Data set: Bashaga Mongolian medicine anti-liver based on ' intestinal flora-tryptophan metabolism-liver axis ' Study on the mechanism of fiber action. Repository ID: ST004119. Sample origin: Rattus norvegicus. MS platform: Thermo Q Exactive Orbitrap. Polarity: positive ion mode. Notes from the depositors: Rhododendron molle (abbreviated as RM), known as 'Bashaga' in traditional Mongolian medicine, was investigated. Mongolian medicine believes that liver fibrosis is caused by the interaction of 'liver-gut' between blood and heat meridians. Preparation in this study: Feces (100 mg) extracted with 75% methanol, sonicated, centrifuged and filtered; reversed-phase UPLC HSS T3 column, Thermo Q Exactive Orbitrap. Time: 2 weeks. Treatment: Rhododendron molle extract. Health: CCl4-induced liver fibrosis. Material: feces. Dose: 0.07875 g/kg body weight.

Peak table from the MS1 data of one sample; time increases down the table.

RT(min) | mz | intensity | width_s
10.19 | 816.0120 | 3.8e5 | 9
10.19 | 674.7779 | 3.6e5 | 17
10.23 | 462.2741 | 2.6e6 | 6
10.23 | 397.3829 | 2.5e6 | 19
10.23 | 285.2424 | 2.3e6 | 9
10.23 | 441.3366 | 2.2e6 | 11
10.23 | 421.3468 | 1.9e6 | 9
10.23 | 423.2894 | 1.8e6 | 6
10.23 | 307.2244 | 1.8e6 | 6
10.23 | 446.3260 | 1.7e6 | 15
10.23 | 271.2267 | 1.5e6 | 6
10.23 | 393.3481 | 1.2e6 | 11
10.23 | 487.3242 | 1.2e6 | 11
10.23 | 471.3462 | 8.7e5 | 13
10.23 | 110.5221 | 7.4e5 | 9
10.23 | 663.4802 | 5.5e5 | 22
10.23 | 747.4966 | 5.5e5 | 24
10.23 | 442.3016 | 5.4e5 | 24
10.23 | 645.4276 | 4.5e5 | 26
10.23 | 814.0370 | 4.2e5 | 22
10.23 | 395.3302 | 3.6e5 | 19
10.23 | 749.9743 | 3.5e5 | 19
10.23 | 838.0254 | 3.1e5 | 21
10.23 | 249.1850 | 2.4e5 | 13
10.23 | 326.3781 | 2.3e5 | 17
10.26 | 442.4618 | 1.4e6 | 19
10.26 | 423.3256 | 1.3e6 | 15
10.26 | 443.3522 | 1.1e6 | 11
10.26 | 502.3606 | 3.6e5 | 11
10.26 | 676.0950 | 3.5e5 | 15
10.26 | 772.4887 | 2.6e5 | 13
10.26 | 214.2530 | 2.1e5 | 34
10.30 | 285.2787 | 1.9e6 | 6
10.30 | 112.5197 | 1.6e6 | 19
10.30 | 443.2979 | 1.5e6 | 9
10.30 | 277.2162 | 1.5e6 | 15
10.30 | 892.5824 | 1.1e6 | 21
10.30 | 372.3193 | 9.0e5 | 165
10.30 | 284.9108 | 7.5e5 | 71
10.30 | 936.6092 | 6.0e5 | 17
10.30 | 352.3210 | 4.6e5 | 17
10.30 | 517.3522 | 4.4e5 | 13
10.30 | 179.1432 | 4.2e5 | 13
10.30 | 617.3940 | 4.2e5 | 24
10.30 | 193.1588 | 3.6e5 | 24
10.30 | 329.1573 | 3.2e5 | 43
10.33 | 427.3033 | 1.3e6 | 11
10.33 | 490.3089 | 1.2e6 | 26
10.33 | 895.0602 | 7.9e5 | 24
10.33 | 130.1541 | 5.8e5 | 41
10.33 | 374.3031 | 5.4e5 | 13
10.33 | 632.0698 | 5.1e5 | 26
10.33 | 646.7444 | 4.7e5 | 19
10.33 | 645.0924 | 4.5e5 | 19
10.33 | 387.3108 | 4.1e5 | 15
10.33 | 630.4174 | 3.7e5 | 21
10.33 | 939.0869 | 3.2e5 | 13
10.33 | 484.2749 | 2.6e5 | 83
10.37 | 442.3079 | 2.4e6 | 6
10.37 | 399.2717 | 2.1e6 | 13
10.37 | 457.3677 | 2.1e6 | 11
10.37 | 441.2997 | 1.8e6 | 11
10.37 | 328.2845 | 1.8e6 | 6
10.37 | 143.9810 | 1.7e6 | 62
10.37 | 110.5221 | 1.3e6 | 9
10.37 | 829.0215 | 1.2e6 | 26
10.37 | 445.1202 | 1.1e6 | 6
10.37 | 851.0342 | 9.6e5 | 26
10.37 | 425.3047 | 7.2e5 | 9
10.37 | 328.3209 | 7.2e5 | 19
10.37 | 112.5180 | 6.3e5 | 21
10.37 | 142.9868 | 6.2e5 | 51
10.37 | 917.0740 | 4.8e5 | 21
10.37 | 897.5375 | 4.7e5 | 24
10.37 | 816.6407 | 4.0e5 | 15
10.37 | 117.9599 | 3.9e5 | 43
10.37 | 519.8314 | 3.5e5 | 21
10.37 | 725.4840 | 3.1e5 | 24
10.37 | 100.0135 | 2.9e5 | 45
10.41 | 443.3146 | 2.1e6 | 9
10.41 | 120.0258 | 1.7e6 | 54
10.41 | 848.5575 | 1.6e6 | 21
10.41 | 367.1891 | 1.6e6 | 9
10.41 | 827.0453 | 1.6e6 | 24
10.41 | 553.4079 | 1.2e6 | 21
10.41 | 479.2773 | 1.1e6 | 9
10.41 | 870.5699 | 1.0e6 | 26
10.41 | 702.2130 | 1.0e6 | 21
10.41 | 873.0479 | 8.7e5 | 24
10.41 | 875.5245 | 8.6e5 | 21
10.41 | 831.4988 | 8.1e5 | 26
10.41 | 914.5966 | 8.1e5 | 19
10.41 | 114.0169 | 7.5e5 | 51
10.41 | 827.5462 | 6.2e5 | 30
10.41 | 142.9837 | 5.7e5 | 49
10.41 | 919.5514 | 4.7e5 | 13
10.41 | 145.9806 | 4.4e5 | 62
10.41 | 703.4704 | 4.3e5 | 11
10.41 | 891.5213 | 4.2e5 | 15
10.41 | 371.3270 | 3.7e5 | 30
10.41 | 188.9787 | 3.3e5 | 11
10.41 | 345.7059 | 3.2e5 | 26
10.41 | 602.7185 | 2.9e5 | 32
10.41 | 199.1695 | 2.7e5 | 13
10.44 | 415.3570 | 2.4e6 | 11
10.44 | 340.2845 | 1.0e6 | 17
10.44 | 121.0236 | 8.5e5 | 36
10.44 | 562.5672 | 8.1e5 | 15
10.44 | 453.3345 | 7.5e5 | 17
10.44 | 853.5122 | 6.4e5 | 24
10.44 | 324.2897 | 5.9e5 | 13
10.44 | 402.3005 | 5.8e5 | 13
10.44 | 387.2504 | 3.6e5 | 9
10.44 | 286.9063 | 3.1e5 | 58
10.44 | 604.3703 | 2.9e5 | 21
10.48 | 355.2455 | 1.6e6 | 9
10.48 | 158.9862 | 1.3e6 | 47
10.48 | 350.2901 | 1.2e6 | 11
10.48 | 398.2318 | 1.1e6 | 11
10.48 | 165.9830 | 9.8e5 | 84
10.48 | 765.4603 | 8.0e5 | 17
10.48 | 411.3259 | 7.5e5 | 15
10.48 | 383.3670 | 7.4e5 | 17
10.48 | 165.9909 | 6.6e5 | 43
10.48 | 140.9855 | 4.9e5 | 54
10.48 | 100.9571 | 4.1e5 | 39
10.48 | 147.0652 | 3.3e5 | 81
10.48 | 118.0866 | 3.3e5 | 41
10.48 | 143.9589 | 3.1e5 | 11
10.51 | 518.3931 | 2.6e6 | 9
10.51 | 113.9640 | 2.3e6 | 47
10.51 | 169.9774 | 2.1e6 | 58
10.51 | 465.3340 | 1.9e6 | 13
10.51 | 112.5199 | 1.8e6 | 13
10.51 | 100.5105 | 1.6e6 | 43
10.51 | 826.5438 | 1.4e6 | 24
10.51 | 807.0081 | 1.4e6 | 17
10.51 | 496.4100 | 1.3e6 | 9
10.51 | 132.0353 | 1.2e6 | 30
10.51 | 740.9691 | 1.2e6 | 17
10.51 | 223.9885 | 1.1e6 | 71
10.51 | 829.5229 | 1.1e6 | 21
10.51 | 368.3157 | 1.1e6 | 17
10.51 | 358.2747 | 1.1e6 | 11
10.51 | 259.1904 | 8.5e5 | 169
10.51 | 371.3579 | 7.2e5 | 28
10.51 | 718.9556 | 6.2e5 | 24
10.51 | 133.5301 | 5.9e5 | 58
10.51 | 830.0253 | 5.3e5 | 17
10.51 | 542.3168 | 5.2e5 | 30
10.51 | 128.9510 | 4.1e5 | 56
10.51 | 828.0493 | 3.8e5 | 9
10.51 | 777.5738 | 3.5e5 | 21
10.55 | 294.2792 | 2.2e6 | 13
10.55 | 451.3182 | 2.0e6 | 11
10.55 | 407.3308 | 1.9e6 | 9
10.55 | 336.2897 | 1.7e6 | 9
10.55 | 804.5302 | 1.6e6 | 21
10.55 | 429.3363 | 1.5e6 | 13
10.55 | 782.5173 | 1.4e6 | 21
10.55 | 762.9821 | 1.3e6 | 17
10.55 | 738.4914 | 1.2e6 | 19
10.55 | 109.5220 | 1.0e6 | 43
10.55 | 809.4862 | 1.0e6 | 21
10.55 | 140.9957 | 9.7e5 | 79
10.55 | 760.5044 | 9.7e5 | 21
10.55 | 115.9644 | 9.6e5 | 43
10.55 | 407.2770 | 9.2e5 | 11
10.55 | 716.4783 | 8.9e5 | 19
10.55 | 787.4736 | 8.7e5 | 19
10.55 | 201.9758 | 6.9e5 | 47
10.55 | 425.3782 | 5.1e5 | 32
10.55 | 672.4520 | 4.8e5 | 15
10.55 | 721.4337 | 4.4e5 | 19
10.55 | 133.0331 | 4.1e5 | 24
10.55 | 153.9934 | 4.0e5 | 45
10.55 | 178.9908 | 3.9e5 | 60
10.55 | 522.4882 | 3.5e5 | 13
10.55 | 238.1801 | 3.4e5 | 58
10.55 | 203.9712 | 3.0e5 | 21
10.55 | 330.3368 | 2.5e5 | 15
10.55 | 364.2330 | 2.4e5 | 17
10.58 | 475.2853 | 2.6e6 | 21
10.58 | 417.2997 | 2.0e6 | 9
10.58 | 425.3412 | 1.7e6 | 11
10.58 | 520.4087 | 1.5e6 | 9
10.58 | 200.2277 | 1.4e6 | 56
10.58 | 784.9951 | 1.3e6 | 21
10.58 | 111.5194 | 1.3e6 | 49
10.58 | 443.3517 | 9.6e5 | 9
10.58 | 440.2894 | 9.5e5 | 6
10.58 | 470.3352 | 9.3e5 | 11
10.58 | 196.0170 | 7.4e5 | 38
10.58 | 728.5870 | 6.8e5 | 11
10.58 | 431.3523 | 6.4e5 | 17
10.58 | 130.1544 | 6.0e5 | 34
10.58 | 108.5180 | 5.3e5 | 49
10.58 | 694.4645 | 5.2e5 | 30
10.58 | 331.2067 | 5.0e5 | 32
10.58 | 377.3423 | 4.3e5 | 9
10.58 | 185.0077 | 4.1e5 | 36
10.58 | 697.4441 | 4.0e5 | 26
10.58 | 228.0075 | 3.7e5 | 34
10.58 | 304.3000 | 3.6e5 | 41
10.58 | 198.0173 | 2.6e5 | 24
10.62 | 186.9811 | 2.1e6 | 66
10.62 | 309.2422 | 1.8e6 | 11
10.62 | 469.3292 | 1.5e6 | 13
10.62 | 413.3257 | 1.3e6 | 9
10.62 | 303.2320 | 1.3e6 | 6
10.62 | 540.5352 | 1.0e6 | 9
10.62 | 743.4465 | 6.8e5 | 24
10.62 | 517.2943 | 6.2e5 | 75
10.62 | 655.4499 | 5.0e5 | 17
10.62 | 483.3717 | 4.0e5 | 17
10.66 | 372.3470 | 1.1e6 | 13
10.66 | 113.5188 | 3.5e5 | 28
10.66 | 111.0246 | 3.3e5 | 24
10.69 | 435.3557 | 1.8e6 | 11
10.69 | 413.3747 | 1.1e6 | 11
10.69 | 378.3341 | 6.5e5 | 15
10.69 | 395.3661 | 4.5e5 | 34
10.69 | 188.9787 | 3.0e5 | 19
10.73 | 426.3126 | 2.2e6 | 8
10.73 | 611.4238 | 2.1e6 | 26
10.73 | 591.8884 | 1.8e6 | 15
10.73 | 475.7870 | 1.3e6 | 23
10.73 | 613.9008 | 1.1e6 | 8
10.73 | 633.4361 | 1.1e6 | 19
10.73 | 497.3237 | 8.0e5 | 23
10.73 | 152.9950 | 7.3e5 | 41
10.73 | 552.3738 | 6.2e5 | 13
10.73 | 684.5617 | 5.5e5 | 11
10.73 | 696.9429 | 5.1e5 | 21
10.73 | 179.9856 | 4.8e5 | 56
10.73 | 636.4153 | 4.8e5 | 11
10.73 | 399.3605 | 4.4e5 | 21
10.73 | 142.9913 | 4.2e5 | 79
10.73 | 161.0597 | 3.9e5 | 9
10.76 | 585.4144 | 2.4e6 | 6
10.76 | 305.2474 | 2.3e6 | 13
10.76 | 405.3515 | 2.2e6 | 9
10.76 | 205.0172 | 1.9e6 | 47
10.76 | 391.3204 | 1.6e6 | 9
10.76 | 109.0228 | 1.6e6 | 32
10.76 | 217.1953 | 1.5e6 | 9
10.76 | 354.3001 | 1.1e6 | 13
10.76 | 397.3466 | 1.0e6 | 15
10.76 | 163.9906 | 8.1e5 | 56
10.76 | 508.3484 | 7.2e5 | 11
10.76 | 954.6361 | 6.0e5 | 9
10.76 | 510.8258 | 5.8e5 | 8
10.76 | 141.9587 | 5.7e5 | 39
10.76 | 469.2930 | 3.7e5 | 11
10.76 | 645.4962 | 3.5e5 | 49
10.76 | 205.0861 | 3.2e5 | 11
10.76 | 162.1125 | 3.1e5 | 17
10.80 | 569.8751 | 2.2e6 | 15
10.80 | 572.3535 | 5.6e5 | 17
10.80 | 357.2786 | 5.4e5 | 13
10.80 | 203.1796 | 5.1e5 | 28
10.80 | 133.1013 | 4.6e5 | 13
10.80 | 182.0224 | 3.2e5 | 43
10.83 | 314.3052 | 1.5e6 | 21
10.83 | 910.6100 | 1.0e6 | 13
10.83 | 437.2876 | 9.6e5 | 28
10.83 | 550.3402 | 8.9e5 | 19
10.83 | 481.2931 | 6.8e5 | 9
10.83 | 915.5649 | 5.8e5 | 17
10.83 | 548.5036 | 5.2e5 | 26
10.83 | 443.3131 | 5.0e5 | 13
10.83 | 132.1021 | 4.8e5 | 17
10.83 | 412.4147 | 3.3e5 | 15
10.87 | 822.5566 | 1.8e6 | 19
10.87 | 866.5826 | 1.3e6 | 19
10.87 | 424.3312 | 1.2e6 | 17
10.87 | 112.5200 | 1.0e6 | 17
10.87 | 827.5125 | 8.5e5 | 21
10.87 | 431.3249 | 7.7e5 | 24
10.87 | 485.3240 | 7.0e5 | 19
10.87 | 871.5383 | 7.0e5 | 13
10.87 | 205.1225 | 6.4e5 | 15
10.87 | 596.5099 | 4.9e5 | 11
10.91 | 423.3256 | 2.1e6 | 17
10.91 | 399.3986 | 1.0e6 | 28
10.91 | 492.8453 | 9.0e5 | 24
10.91 | 514.8586 | 8.2e5 | 21
10.91 | 528.8285 | 4.4e5 | 24
10.91 | 661.5008 | 3.7e5 | 22
10.91 | 514.3408 | 3.7e5 | 17
10.94 | 778.5306 | 2.2e6 | 19
10.94 | 783.4859 | 1.4e6 | 17
10.94 | 457.3503 | 1.3e6 | 13
10.94 | 506.3142 | 1.0e6 | 26
10.94 | 455.3129 | 9.8e5 | 13
10.94 | 470.8319 | 7.7e5 | 24
10.94 | 165.0912 | 7.5e5 | 39
10.98 | 558.4005 | 2.4e6 | 11
10.98 | 563.3559 | 2.3e6 | 11
10.98 | 984.6821 | 2.2e6 | 19
10.98 | 357.3000 | 2.0e6 | 6
10.98 | 739.4599 | 1.9e6 | 15
10.98 | 465.3707 | 1.8e6 | 11
10.98 | 339.2896 | 1.8e6 | 11
10.98 | 409.2926 | 1.5e6 | 24
10.98 | 504.3067 | 1.5e6 | 15
10.98 | 613.4440 | 1.4e6 | 15
10.98 | 354.3731 | 1.4e6 | 11
10.98 | 475.3033 | 1.2e6 | 11
10.98 | 989.6376 | 1.2e6 | 19
10.98 | 439.3190 | 1.2e6 | 17
10.98 | 263.2370 | 1.2e6 | 9
10.98 | 407.2767 | 1.2e6 | 26
10.98 | 479.3134 | 1.1e6 | 11
10.98 | 451.3032 | 9.8e5 | 37
10.98 | 635.4849 | 9.8e5 | 26
10.98 | 527.3549 | 9.7e5 | 9
10.98 | 401.3415 | 9.6e5 | 24
10.98 | 629.4748 | 9.5e5 | 26
10.98 | 554.3925 | 9.3e5 | 24
10.98 | 917.5594 | 9.0e5 | 13
10.98 | 663.4226 | 8.8e5 | 9
10.98 | 873.5337 | 8.6e5 | 19
10.98 | 631.4547 | 8.3e5 | 24
10.98 | 138.9954 | 8.2e5 | 56
10.98 | 616.4629 | 8.2e5 | 15
10.98 | 470.3477 | 7.9e5 | 11
10.98 | 634.4760 | 7.1e5 | 34
10.98 | 687.5157 | 7.0e5 | 21
10.98 | 427.3031 | 6.6e5 | 17
10.98 | 629.4388 | 6.4e5 | 17
10.98 | 573.4507 | 6.3e5 | 45
10.98 | 513.4158 | 6.1e5 | 28
10.98 | 961.5858 | 6.0e5 | 15
10.98 | 495.3266 | 5.9e5 | 26
10.98 | 391.2828 | 5.9e5 | 30
10.98 | 665.4952 | 5.8e5 | 9
10.98 | 552.4831 | 5.8e5 | 9
10.98 | 587.4260 | 5.6e5 | 11
10.98 | 473.3091 | 5.2e5 | 28
10.98 | 516.3775 | 4.9e5 | 15
10.98 | 631.4902 | 4.8e5 | 15
10.98 | 441.3343 | 4.8e5 | 43
10.98 | 228.2323 | 4.7e5 | 19
10.98 | 683.4670 | 4.4e5 | 34
10.98 | 333.2788 | 4.3e5 | 19
10.98 | 406.3299 | 4.2e5 | 24
10.98 | 200.2211 | 4.1e5 | 58
10.98 | 219.1744 | 4.0e5 | 19
10.98 | 484.2749 | 3.9e5 | 36
10.98 | 557.4423 | 3.7e5 | 17
10.98 | 572.8547 | 3.6e5 | 19
10.98 | 364.2329 | 3.1e5 | 22
11.01 | 481.3138 | 1.2e6 | 15
11.01 | 519.3292 | 1.2e6 | 22
11.01 | 484.3006 | 1.1e6 | 26
11.01 | 513.3375 | 1.0e6 | 17
11.01 | 169.1224 | 8.3e5 | 9
11.01 | 475.3785 | 8.3e5 | 17
11.01 | 514.3739 | 7.5e5 | 11
11.01 | 415.3203 | 6.8e5 | 13
11.01 | 427.2458 | 5.8e5 | 26
11.01 | 445.1981 | 5.8e5 | 9
11.01 | 508.4575 | 5.4e5 | 9
11.01 | 201.2351 | 5.3e5 | 30
11.01 | 462.2878 | 5.3e5 | 39
11.01 | 123.1171 | 5.0e5 | 56
11.01 | 230.1399 | 4.7e5 | 88
11.01 | 315.2684 | 4.3e5 | 21
11.01 | 190.9574 | 3.5e5 | 13
11.01 | 643.4540 | 3.1e5 | 13
11.01 | 316.2846 | 2.9e5 | 71
11.05 | 521.3843 | 1.4e6 | 9
11.05 | 459.8097 | 1.3e6 | 19
11.05 | 565.4429 | 1.1e6 | 6
11.05 | 469.3871 | 5.2e5 | 9
11.05 | 829.5065 | 4.9e5 | 26
11.05 | 448.8190 | 3.8e5 | 13
11.05 | 412.2327 | 3.1e5 | 30
11.08 | 621.4696 | 1.9e6 | 6
11.08 | 425.3606 | 4.5e5 | 11
11.08 | 360.2275 | 4.1e5 | 36
11.08 | 417.3362 | 3.0e5 | 15
11.12 | 386.3627 | 9.7e5 | 15
11.12 | 369.2611 | 9.4e5 | 11
11.12 | 112.5201 | 8.9e5 | 21
11.12 | 319.2629 | 6.9e5 | 11
11.12 | 383.3130 | 5.1e5 | 11
11.12 | 364.3049 | 4.4e5 | 11
11.12 | 249.2213 | 2.8e5 | 13
11.12 | 302.3053 | 2.7e5 | 21
11.16 | 425.2872 | 8.9e5 | 13
11.16 | 480.3362 | 5.5e5 | 6
11.16 | 785.4812 | 4.8e5 | 30
11.19 | 681.4540 | 2.6e6 | 19
11.19 | 484.3523 | 2.4e6 | 9
11.19 | 457.8229 | 1.5e6 | 9
11.19 | 461.3624 | 1.4e6 | 6
11.19 | 892.6564 | 1.2e6 | 11
11.19 | 469.3658 | 1.1e6 | 17
